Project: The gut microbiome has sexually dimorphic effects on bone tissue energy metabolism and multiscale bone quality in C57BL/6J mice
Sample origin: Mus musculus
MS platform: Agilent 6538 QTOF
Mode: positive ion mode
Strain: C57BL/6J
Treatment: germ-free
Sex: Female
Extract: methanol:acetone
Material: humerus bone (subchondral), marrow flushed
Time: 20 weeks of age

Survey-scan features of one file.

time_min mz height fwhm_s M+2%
0.08 216.918 6.7e2 2 -
0.17 437.183 2.5e3 9 -
0.19 270.975 5.8e3 5 -
0.19 122.141 5.0e3 40 -
0.19 164.139 2.6e3 41 -
0.19 161.013 2.4e3 39 -
0.19 634.865 2.4e3 31 -
0.19 243.936 2.3e3 36 -
0.19 274.058 2.2e3 41 -
0.19 369.252 1.6e3 13 -
0.19 191.024 1.6e3 15 -
0.19 770.841 1.6e3 33 -
0.19 542.919 1.5e3 10 -
0.19 389.243 1.5e3 6 -
0.19 226.210 1.3e3 10 -
0.19 118.968 1.1e3 10 -
0.21 118.120 4.2e3 40 -
0.21 498.891 4.0e3 28 -
0.21 319.145 3.0e3 40 -
0.21 128.140 2.3e3 23 -
0.21 213.139 1.7e3 8 -
0.21 349.176 1.5e3 42 -
0.21 474.934 1.5e3 13 -
0.21 289.155 1.4e3 37 -
0.21 678.892 1.1e3 8 -
0.23 362.917 5.4e3 13 -
0.23 120.983 3.9e3 35 -
0.23 130.155 3.6e3 41 -
0.23 231.053 3.6e3 15 -
0.23 566.880 2.9e3 29 -
0.23 102.208 1.2e3 18 -
0.23 136.159 1.1e3 12 -
0.23 296.289 1.0e3 10 -
0.26 175.030 5.0e3 40 -
0.26 312.033 2.8e3 36 -
0.26 217.041 2.5e3 39 -
0.26 269.985 2.4e3 18 -
0.26 126.969 2.4e3 14 -
0.26 298.016 2.4e3 9 -
0.26 288.074 1.3e3 12 -
